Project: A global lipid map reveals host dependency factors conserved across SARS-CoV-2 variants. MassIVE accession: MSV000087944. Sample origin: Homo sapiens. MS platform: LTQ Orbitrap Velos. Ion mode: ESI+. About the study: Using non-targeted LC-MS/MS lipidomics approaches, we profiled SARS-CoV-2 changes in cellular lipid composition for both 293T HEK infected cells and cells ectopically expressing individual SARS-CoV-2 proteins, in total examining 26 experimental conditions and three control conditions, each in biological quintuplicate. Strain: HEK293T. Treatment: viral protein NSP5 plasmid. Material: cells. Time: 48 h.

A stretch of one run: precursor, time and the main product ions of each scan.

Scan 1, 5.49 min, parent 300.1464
190.1190 / 0.08
241.1607 / 0.37
242.0176 / 0.20
256.2753 / 0.08
265.0932 / 0.19
268.2452 / 0.52
269.2962 / 0.28
272.2819 / 0.13
282.1859 / 0.75
283.1993 / 1.00

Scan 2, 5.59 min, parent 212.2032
72.0654 / 1.00
86.1049 / 0.83
95.0763 / 0.12
136.1267 / 0.97
140.1762 / 0.18
150.1193 / 0.09
155.1341 / 0.06
180.0838 / 0.24
194.2074 / 0.82
195.2110 / 0.36

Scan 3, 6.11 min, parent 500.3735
102.1282 / 1.00
119.0858 / 0.05
142.9454 / 0.04
154.8489 / 0.05
204.9863 / 0.05
256.8989 / 0.05
291.2353 / 0.05
359.2605 / 0.36
439.0154 / 0.05
478.4913 / 0.05

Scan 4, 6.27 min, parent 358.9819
165.1643 / 0.23
177.2011 / 0.32
209.1287 / 0.30
218.2128 / 0.24
266.2921 / 0.60
271.3336 / 0.22
282.2164 / 0.37
283.1422 / 0.74
303.3644 / 0.30
341.3405 / 1.00

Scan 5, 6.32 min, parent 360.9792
116.0534 / 0.50
117.0571 / 0.04
118.0492 / 0.04
229.9741 / 0.05
231.9720 / 0.25
241.9679 / 0.03
285.0353 / 0.03
360.9793 / 1.00

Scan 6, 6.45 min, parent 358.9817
212.1255 / 0.14
254.9177 / 0.15
298.1997 / 0.19
299.3043 / 0.24
300.8965 / 0.12
303.3091 / 0.13
323.3276 / 0.13
340.4127 / 0.76
341.2593 / 1.00
342.3139 / 0.16

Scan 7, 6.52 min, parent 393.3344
89.0995 / 0.19
148.9784 / 0.22
150.0386 / 0.38
150.9776 / 0.23
155.0203 / 1.00
325.0479 / 0.27
330.3925 / 0.16
335.1935 / 0.43
357.3638 / 0.70
361.3976 / 0.21

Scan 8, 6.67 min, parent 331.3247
268.2654 / 0.12
269.2687 / 0.29
270.2717 / 1.00

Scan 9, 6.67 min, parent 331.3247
268.2961 / 0.20
269.2737 / 1.00
270.2646 / 0.73

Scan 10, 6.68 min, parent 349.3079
149.1831 / 0.24
171.2217 / 0.42
177.1765 / 0.14
233.2556 / 0.33
247.1980 / 0.21
257.2510 / 0.16
287.2661 / 0.21
289.0431 / 0.20
307.1777 / 0.11
331.3167 / 1.00

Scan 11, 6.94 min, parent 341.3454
84.0813 / 1.00
85.0721 / 0.45
114.0897 / 0.20
115.0809 / 0.11
267.3328 / 0.17
322.3476 / 0.17
323.3551 / 0.10

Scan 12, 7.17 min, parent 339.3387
84.0586 / 1.00
114.0690 / 0.26
265.2347 / 0.07
266.2976 / 0.17
270.2788 / 0.05
321.3493 / 0.18

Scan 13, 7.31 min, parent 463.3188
184.0180 / 0.09
239.1837 / 0.10
380.8375 / 0.06
383.2846 / 1.00
401.3165 / 0.10
402.7115 / 0.11
426.4315 / 0.09
444.2150 / 0.15
445.4227 / 0.35
446.2255 / 0.23

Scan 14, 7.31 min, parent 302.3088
150.1971 / 0.11
191.1545 / 0.72
192.2414 / 0.58
221.1771 / 0.47
242.0378 / 0.30
243.2505 / 0.48
268.2631 / 0.17
285.3179 / 1.00

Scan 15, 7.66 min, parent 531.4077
104.1074 / 0.04
184.0743 / 1.00
185.0779 / 0.38
186.0787 / 0.26

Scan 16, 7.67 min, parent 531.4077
184.0723 / 1.00
185.0848 / 0.33
186.0863 / 0.12
512.4354 / 0.71
513.4417 / 0.44

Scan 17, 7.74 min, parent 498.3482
104.0335 / 0.08
184.0216 / 0.26
185.0034 / 0.14
186.0618 / 0.08
478.3720 / 0.04
479.3725 / 0.32
480.3439 / 1.00

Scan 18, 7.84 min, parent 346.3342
97.1334 / 0.15
121.0412 / 0.29
135.1442 / 0.26
149.0637 / 0.20
253.2778 / 0.09
254.2997 / 0.58
271.3156 / 0.15
272.2659 / 1.00
298.3708 / 0.26
328.3825 / 0.23

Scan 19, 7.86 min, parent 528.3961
104.1075 / 0.38
184.0744 / 1.00
511.3913 / 0.20

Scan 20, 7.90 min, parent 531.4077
104.1075 / 0.43
105.1109 / 0.12
184.0744 / 1.00
185.0780 / 0.28
186.0788 / 0.09
512.3948 / 0.09
531.4047 / 0.11

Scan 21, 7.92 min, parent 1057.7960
104.1077 / 0.53
184.0747 / 0.72
511.3925 / 0.14
529.4031 / 1.00

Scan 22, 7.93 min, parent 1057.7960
511.4890 / 0.25
528.7054 / 0.09
529.7093 / 1.00
543.4553 / 0.11
632.7359 / 0.69

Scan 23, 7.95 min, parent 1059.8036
104.1076 / 0.73
105.1108 / 0.12
184.0744 / 1.00
185.0779 / 0.19
511.3907 / 0.07
512.3959 / 0.08
513.3980 / 0.06
529.4022 / 0.39
530.4057 / 0.64
531.4083 / 0.39

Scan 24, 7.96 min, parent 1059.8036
511.3450 / 0.12
512.3678 / 0.13
513.3494 / 0.09
529.3819 / 0.69
530.3708 / 1.00
531.3768 / 0.54
544.3913 / 0.05
632.5038 / 0.15
633.4548 / 0.24
634.4421 / 0.16

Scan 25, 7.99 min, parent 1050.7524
104.1075 / 0.71
184.0743 / 1.00
504.3462 / 0.08
511.3922 / 0.09
522.3581 / 0.54
529.4017 / 0.58

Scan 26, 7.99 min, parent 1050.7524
504.2814 / 0.17
511.3918 / 0.17
522.2643 / 1.00
528.6763 / 0.07
529.3361 / 1.00
536.2728 / 0.07
543.4427 / 0.09
625.4070 / 0.21
632.4492 / 0.21

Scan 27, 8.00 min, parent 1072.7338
104.1075 / 1.00
146.9827 / 0.06
485.2663 / 0.75
492.3102 / 0.75
544.3404 / 0.36
551.3840 / 0.36

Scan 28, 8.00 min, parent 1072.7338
485.2710 / 0.17
492.2198 / 0.21
544.2299 / 1.00
550.3734 / 0.06
551.3076 / 0.88
625.3560 / 0.05
632.4584 / 0.05

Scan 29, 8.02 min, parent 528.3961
104.1075 / 0.47
184.0744 / 1.00
511.3901 / 0.13

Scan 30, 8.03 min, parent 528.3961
184.0592 / 0.41
509.5440 / 0.04
510.4607 / 1.00
511.4460 / 0.46

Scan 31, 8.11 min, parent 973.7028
346.3693 / 0.12
469.3078 / 0.18
486.5835 / 0.10
487.3400 / 1.00
912.6245 / 0.12

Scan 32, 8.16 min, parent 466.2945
120.9270 / 0.05
195.0501 / 0.05
346.3942 / 0.65
368.3526 / 0.21
386.3887 / 0.06
447.4330 / 0.04
448.3417 / 1.00
449.2918 / 0.09

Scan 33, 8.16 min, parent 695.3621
183.9908 / 1.00
415.1655 / 0.38
531.3295 / 0.45
579.3264 / 0.56
613.4670 / 0.54
635.4555 / 0.38
636.3992 / 0.40
676.4792 / 0.65
677.4454 / 0.39
678.5135 / 0.45

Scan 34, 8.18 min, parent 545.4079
91.0262 / 0.05
104.1078 / 0.19
184.0747 / 0.10
284.1652 / 0.09
315.3417 / 0.09
323.9507 / 0.05
346.3352 / 1.00
469.3458 / 0.08
486.2737 / 0.30
519.6046 / 0.05

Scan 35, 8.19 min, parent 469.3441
98.9855 / 0.05
155.0114 / 0.81
156.0181 / 0.06
272.2979 / 0.34
315.3407 / 0.60
346.3356 / 0.11
384.1637 / 0.05
413.0591 / 0.09
426.3040 / 0.08
469.3440 / 1.00

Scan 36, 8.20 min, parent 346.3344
81.0577 / 0.28
95.1217 / 0.40
109.1188 / 0.30
121.1142 / 0.34
135.1275 / 0.30
254.2890 / 0.53
272.2726 / 1.00
298.3384 / 0.76
310.3541 / 0.26
328.3463 / 0.94

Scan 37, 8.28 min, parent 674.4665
527.4324 / 0.09
545.2103 / 1.00
583.3705 / 0.21
600.7021 / 0.34
601.3454 / 0.59
613.0612 / 0.09
630.7235 / 0.08
639.5264 / 0.24
656.4250 / 0.12
657.4453 / 0.36

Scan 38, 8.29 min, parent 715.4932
593.1265 / 0.55
597.1854 / 0.40
612.4191 / 0.62
633.3041 / 0.81
641.4720 / 0.40
647.4151 / 0.43
657.4576 / 1.00
671.1411 / 0.65
679.4849 / 0.70
696.8636 / 0.63

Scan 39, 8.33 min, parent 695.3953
507.5202 / 0.24
525.3984 / 0.14
579.2428 / 0.51
613.2603 / 0.70
635.4827 / 0.30
637.1843 / 0.34
639.3627 / 1.00
665.5098 / 0.15
677.3231 / 0.64
678.5106 / 0.29

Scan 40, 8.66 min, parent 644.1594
383.2331 / 0.21
459.2296 / 0.22
503.4328 / 0.26
517.2711 / 0.15
562.0135 / 0.22
583.3107 / 0.24
584.2628 / 0.28
596.4503 / 0.25
625.4136 / 0.38
626.5602 / 1.00

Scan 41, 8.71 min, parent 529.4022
104.1075 / 0.48
184.0743 / 1.00
511.3921 / 0.09
529.4031 / 0.24

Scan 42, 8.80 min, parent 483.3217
124.9878 / 0.25
171.0916 / 0.22
227.1458 / 0.86
265.7549 / 0.16
283.3170 / 0.13
329.1856 / 0.14
401.2293 / 0.46
424.8907 / 0.21
465.5372 / 0.66
466.4769 / 1.00

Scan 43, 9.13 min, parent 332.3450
150.1253 / 0.09
227.2556 / 0.06
240.3022 / 0.14
247.0888 / 0.08
254.0984 / 0.07
274.2195 / 0.08
287.3261 / 0.09
313.3712 / 1.00
314.3628 / 0.35
317.3442 / 0.07

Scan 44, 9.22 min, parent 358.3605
145.1474 / 0.13
297.2490 / 0.16
338.4191 / 0.10
339.3961 / 1.00
340.3902 / 0.52

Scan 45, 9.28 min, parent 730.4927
489.1173 / 0.07
527.2224 / 0.11
544.5756 / 0.06
545.2029 / 0.26
583.2682 / 0.37
599.7230 / 0.08
601.0646 / 1.00
639.3056 / 0.07
657.3021 / 0.06
713.4244 / 0.14

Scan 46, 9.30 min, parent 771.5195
607.0299 / 0.22
630.7508 / 0.33
689.1921 / 1.00
690.4976 / 0.28
711.4966 / 0.42
712.6625 / 0.32
713.5494 / 0.42
725.9296 / 0.30
753.6099 / 0.51
754.5362 / 0.21

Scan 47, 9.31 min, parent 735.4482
301.2810 / 0.28
427.4351 / 0.11
457.3667 / 1.00
458.3552 / 0.14
631.5527 / 0.07
639.7621 / 0.08
653.3759 / 0.13
661.4665 / 0.31
677.3519 / 0.06
717.5903 / 0.07

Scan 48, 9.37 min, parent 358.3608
265.2894 / 0.08
298.2808 / 0.10
313.3263 / 0.05
322.3311 / 0.04
339.3834 / 1.00
340.3019 / 0.42
341.6777 / 0.11

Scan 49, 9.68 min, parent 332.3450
70.0373 / 0.06
106.1412 / 0.11
235.1807 / 0.19
247.1173 / 0.10
256.2144 / 0.09
271.1707 / 0.14
271.8758 / 0.07
308.1107 / 0.05
313.3672 / 1.00
314.3435 / 0.49

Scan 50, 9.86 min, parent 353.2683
108.1102 / 0.01
128.9538 / 0.01
243.1443 / 0.01
281.2605 / 0.01
329.2411 / 0.01
353.2683 / 1.00

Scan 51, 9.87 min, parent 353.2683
81.0404 / 0.39
165.1513 / 0.31
227.2757 / 0.44
239.2858 / 0.32
270.9308 / 0.37
293.2232 / 0.29
317.3909 / 0.61
323.1703 / 0.21
326.8448 / 0.31
336.3696 / 1.00

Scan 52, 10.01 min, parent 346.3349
97.1347 / 0.05
112.1217 / 0.04
121.0366 / 0.11
135.0863 / 0.09
253.3051 / 0.09
254.3149 / 0.41
271.3225 / 0.24
272.3172 / 1.00
290.2630 / 0.12
328.3587 / 0.07

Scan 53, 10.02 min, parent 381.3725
234.0440 / 1.00
252.1851 / 0.76
272.7527 / 0.80

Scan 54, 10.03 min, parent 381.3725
289.2821 / 0.06
303.3614 / 0.05
321.2821 / 0.05
346.3272 / 0.20
363.4333 / 0.46
364.3762 / 1.00

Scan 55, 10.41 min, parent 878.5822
527.3478 / 0.15
577.4839 / 0.16
637.2974 / 0.17
675.3848 / 0.15
693.3337 / 0.44
731.4626 / 0.45
747.7283 / 0.23
748.7054 / 0.24
749.3265 / 1.00
804.8745 / 0.18

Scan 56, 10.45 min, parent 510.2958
104.1075 / 0.13
167.9807 / 0.46
449.2427 / 1.00
467.2523 / 0.06
510.2954 / 0.91

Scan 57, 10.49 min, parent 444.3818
177.0230 / 0.16
272.2647 / 0.14
311.3059 / 0.16
325.3546 / 0.18
357.3926 / 0.14
363.1050 / 0.13
385.3105 / 0.18
386.3159 / 0.57
426.2403 / 0.17
427.4048 / 1.00

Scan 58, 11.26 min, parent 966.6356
787.6196 / 0.33
826.4838 / 0.36
837.4819 / 0.79
884.5768 / 0.45
893.6280 / 0.70
906.7982 / 0.42
929.7546 / 0.34
931.6768 / 1.00
948.8845 / 0.76
949.7572 / 0.32

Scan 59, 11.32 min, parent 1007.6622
701.4219 / 0.54
819.6107 / 0.20
837.5668 / 0.35
922.3516 / 0.74
925.3948 / 0.72
947.6427 / 0.19
949.5909 / 1.00
963.6331 / 0.25
976.1071 / 0.16
985.8964 / 0.41

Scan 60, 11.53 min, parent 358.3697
106.1096 / 0.15
119.0606 / 0.05
123.0264 / 0.04
145.1445 / 0.07
265.2818 / 0.11
266.2978 / 0.18
340.3927 / 1.00
341.3925 / 0.29

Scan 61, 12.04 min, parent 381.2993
380.2638 / 0.01
380.2798 / 0.01
380.3519 / 1.00
381.3012 / 0.28
381.3533 / 0.27

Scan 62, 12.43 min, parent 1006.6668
543.3717 / 0.11
599.3575 / 0.12
653.2292 / 0.15
709.1437 / 0.77
747.1357 / 0.14
764.0308 / 0.18
765.1935 / 1.00
803.4796 / 0.15
820.3783 / 0.28
821.3082 / 0.80

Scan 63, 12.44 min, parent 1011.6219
703.4951 / 0.17
711.5416 / 0.15
733.4608 / 1.00
734.4524 / 0.16
899.5591 / 0.27
900.6154 / 0.08
921.6216 / 0.71
922.5767 / 0.14

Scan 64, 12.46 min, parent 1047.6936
250.1205 / 0.30
691.2066 / 0.21
771.4716 / 0.30
895.6536 / 0.27
944.2927 / 0.22
950.2211 / 0.29
965.2871 / 0.30
966.1396 / 0.31
987.5583 / 1.00
1011.4749 / 0.35

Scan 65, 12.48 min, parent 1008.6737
709.2821 / 0.23
710.4923 / 0.53
711.3947 / 0.35
748.5184 / 0.34
765.0287 / 0.41
766.3597 / 1.00
767.3452 / 0.41
822.4835 / 0.30
823.4091 / 0.55
1008.6846 / 0.31

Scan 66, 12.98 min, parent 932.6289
219.0836 / 0.63
517.4366 / 0.54
649.2792 / 0.49
791.3592 / 0.59
847.5148 / 1.00
864.6220 / 0.46
874.7802 / 0.48
878.2610 / 0.75
913.0793 / 0.61
915.7412 / 0.49

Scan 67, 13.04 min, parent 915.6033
268.2306 / 0.44
611.3524 / 0.38
629.6566 / 0.34
771.7946 / 0.38
833.4020 / 0.47
855.4195 / 1.00
857.4308 / 0.45
897.5732 / 0.47
898.4520 / 0.33
900.7303 / 0.50

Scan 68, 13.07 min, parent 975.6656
409.8395 / 0.51
556.1273 / 0.64
697.4751 / 0.41
713.5341 / 0.56
879.3936 / 1.00
915.4178 / 0.70
916.3980 / 0.63
918.5325 / 0.59
930.1008 / 0.35
957.3159 / 0.54

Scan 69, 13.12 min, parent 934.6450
637.3022 / 0.14
675.3331 / 0.09
692.7437 / 0.12
693.4376 / 0.26
731.4445 / 0.45
748.2379 / 0.12
749.2712 / 1.00
787.4852 / 0.13
843.5762 / 0.12
899.5646 / 0.26

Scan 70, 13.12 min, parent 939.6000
631.4573 / 0.13
639.4536 / 0.05
661.4590 / 1.00
662.4642 / 0.04

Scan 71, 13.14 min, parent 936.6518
659.5026 / 0.46
660.4423 / 0.28
694.4016 / 0.40
695.3107 / 0.42
733.4513 / 0.45
749.6570 / 0.25
750.6182 / 1.00
751.4495 / 0.71
851.5777 / 0.25
901.7388 / 0.37

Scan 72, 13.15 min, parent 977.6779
600.1753 / 0.39
639.2492 / 0.77
676.3423 / 0.49
680.3328 / 0.41
717.3749 / 1.00
837.5421 / 0.45
849.5750 / 0.44
892.4837 / 0.71
921.4304 / 0.56
939.5317 / 0.48

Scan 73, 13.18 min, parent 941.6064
631.4904 / 0.05
632.4856 / 0.10
633.5228 / 0.06
640.5529 / 0.04
661.5043 / 0.39
662.5038 / 1.00
663.4888 / 0.55

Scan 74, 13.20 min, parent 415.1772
107.0481 / 0.81
148.9767 / 0.19
159.0739 / 0.73
201.1635 / 0.34
213.1283 / 0.15
219.0898 / 0.47
231.0856 / 0.44
249.1277 / 0.85
267.0821 / 0.15
309.1378 / 1.00

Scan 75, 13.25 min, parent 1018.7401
577.3916 / 0.22
740.6492 / 0.22
752.3383 / 0.17
758.4128 / 0.29
901.1234 / 0.15
934.5971 / 0.19
939.7161 / 0.24
955.6350 / 1.00
958.3599 / 0.32
960.7119 / 0.28

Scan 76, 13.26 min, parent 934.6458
527.3536 / 0.22
637.2916 / 0.16
693.3550 / 0.50
731.5221 / 0.56
747.8664 / 0.21
748.8864 / 0.63
749.5427 / 1.00
787.6393 / 0.16
843.7094 / 0.16
899.6699 / 0.42

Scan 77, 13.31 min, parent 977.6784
561.6051 / 0.37
700.0898 / 0.36
717.5980 / 0.33
723.1182 / 0.31
857.4985 / 0.82
859.4297 / 0.75
895.2862 / 0.53
896.1089 / 1.00
919.4893 / 0.83
959.6587 / 0.75

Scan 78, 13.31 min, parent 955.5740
677.4631 / 0.07
843.5025 / 0.24
898.6058 / 0.09
899.5440 / 1.00
925.4511 / 0.05

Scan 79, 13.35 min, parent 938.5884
631.4203 / 0.01
632.4868 / 0.01
638.4579 / 0.03
639.4226 / 0.01
659.3955 / 0.05
660.4025 / 0.11
661.4337 / 0.05
662.4309 / 0.05
896.4868 / 0.02
938.5966 / 1.00

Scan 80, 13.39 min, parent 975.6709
219.2566 / 0.16
560.2700 / 0.13
777.3960 / 0.29
808.0023 / 0.57
833.2653 / 0.11
835.4918 / 0.17
859.4008 / 0.13
877.7604 / 0.13
893.3911 / 0.19
917.7689 / 1.00

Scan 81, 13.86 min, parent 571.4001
203.1521 / 0.63
273.0395 / 0.28
302.7036 / 0.30
487.9045 / 0.48
497.3870 / 0.31
511.2674 / 0.33
513.1011 / 0.30
553.5934 / 0.79
554.4622 / 1.00
563.0857 / 0.47

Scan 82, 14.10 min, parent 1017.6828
637.5715 / 0.35
687.3855 / 0.33
765.3104 / 0.29
842.5605 / 0.29
901.8445 / 0.24
932.5889 / 0.51
933.5270 / 0.27
935.6609 / 0.26
957.4146 / 0.36
1017.6860 / 1.00

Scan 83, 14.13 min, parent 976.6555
457.1487 / 0.23
513.2195 / 0.17
563.3086 / 0.09
569.3568 / 0.19
622.0000 / 0.11
623.1202 / 1.00
678.3588 / 0.16
679.1625 / 0.42
734.7351 / 0.08
735.5277 / 0.11

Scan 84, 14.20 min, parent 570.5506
149.0787 / 0.07
207.2183 / 0.06
225.1929 / 0.48
254.3070 / 0.15
272.2476 / 1.00
328.3361 / 0.16
371.2439 / 0.08
496.4372 / 0.12
552.4900 / 0.06
553.4504 / 0.20

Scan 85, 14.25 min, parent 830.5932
184.1974 / 0.31
570.4656 / 0.33
571.6229 / 0.31
645.4689 / 0.30
743.4185 / 1.00
770.7036 / 0.46
771.6437 / 0.54
772.4025 / 0.36
812.5278 / 0.36
813.6855 / 0.43

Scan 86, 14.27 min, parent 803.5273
293.3301 / 0.11
311.2756 / 0.22
339.3185 / 0.87
385.3513 / 0.46
475.3733 / 0.13
649.5248 / 0.06
721.1714 / 0.05
723.5922 / 0.05
784.7147 / 0.08
785.5399 / 1.00

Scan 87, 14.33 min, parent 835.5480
120.9670 / 0.08
168.0278 / 0.24
266.0053 / 1.00
570.5505 / 0.29
592.5332 / 0.05

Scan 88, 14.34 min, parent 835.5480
265.9283 / 1.00
570.5057 / 0.52
592.4308 / 0.07
690.5298 / 0.21
737.5817 / 0.10

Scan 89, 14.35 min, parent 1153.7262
796.8583 / 0.49
797.4688 / 0.52
800.6299 / 0.57
857.7025 / 0.39
912.4075 / 0.69
913.1987 / 0.46
1093.0464 / 0.51
1096.6053 / 0.60
1109.7046 / 0.47
1153.7107 / 1.00

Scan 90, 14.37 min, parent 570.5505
123.0799 / 0.08
135.0924 / 0.08
149.1137 / 0.07
225.1424 / 0.43
254.2501 / 0.21
272.2514 / 1.00
328.3152 / 0.13
371.2899 / 0.05
496.5016 / 0.14
553.4238 / 0.12

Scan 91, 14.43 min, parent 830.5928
531.3249 / 0.39
569.7535 / 0.41
570.6469 / 0.50
571.6484 / 0.46
645.5730 / 0.63
743.6838 / 0.49
771.5109 / 1.00
772.6370 / 0.99
812.6172 / 0.50
813.5923 / 0.72

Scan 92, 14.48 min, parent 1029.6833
716.9205 / 0.14
751.4994 / 0.17
859.6178 / 0.18
899.8450 / 0.16
947.2717 / 0.16
951.4351 / 0.17
970.6820 / 0.15
971.5496 / 0.30
1007.8427 / 0.17
1029.6724 / 1.00

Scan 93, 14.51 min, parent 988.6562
469.1048 / 0.27
525.2350 / 0.11
581.3024 / 0.20
633.4726 / 0.11
634.5900 / 0.37
635.2108 / 1.00
689.9374 / 0.14
691.0286 / 0.65
746.3335 / 0.14
747.1963 / 0.29

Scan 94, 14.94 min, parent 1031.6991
630.7497 / 0.30
723.4888 / 0.56
935.4568 / 0.35
949.5517 / 0.71
970.2500 / 0.44
971.5102 / 1.00
973.5366 / 0.35
974.6337 / 0.51
988.7990 / 0.52
1014.9921 / 0.33

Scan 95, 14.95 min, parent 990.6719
471.2380 / 0.30
527.3073 / 0.15
583.3404 / 0.26
635.8747 / 0.17
637.1297 / 1.00
691.8938 / 0.14
693.0927 / 0.59
747.6564 / 0.07
748.5447 / 0.08
749.2583 / 0.22

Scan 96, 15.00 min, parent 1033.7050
440.8716 / 0.40
593.5334 / 0.57
869.5259 / 0.38
879.6688 / 1.00
888.6122 / 0.50
951.8977 / 0.47
970.6555 / 0.88
973.6313 / 0.53
975.5312 / 0.45
991.3416 / 0.53

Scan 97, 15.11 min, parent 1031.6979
290.9067 / 0.24
735.4733 / 0.29
843.3677 / 0.30
879.6563 / 0.50
946.4111 / 1.00
949.1840 / 0.24
971.3531 / 0.51
972.5748 / 0.46
985.2678 / 0.25
995.3737 / 0.24

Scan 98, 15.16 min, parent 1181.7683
564.4800 / 0.52
565.2267 / 0.51
587.2697 / 0.56
876.5263 / 0.55
903.4781 / 1.00
1032.7660 / 0.61
1083.0527 / 0.87
1092.0187 / 0.98
1105.4761 / 0.57
1163.8125 / 0.92

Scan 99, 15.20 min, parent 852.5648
184.0484 / 0.31
286.8968 / 1.00
579.6302 / 0.19
765.4393 / 0.67
766.5517 / 0.20
767.6302 / 0.19
833.7375 / 0.16
834.9678 / 0.24
836.0156 / 0.16
852.5571 / 0.57

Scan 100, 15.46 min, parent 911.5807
553.1798 / 0.10
627.3173 / 0.11
649.6479 / 0.29
650.6813 / 0.16
651.6436 / 1.00
791.4943 / 0.22
793.1216 / 0.11
826.8159 / 0.11
851.1605 / 0.12
874.9774 / 0.09
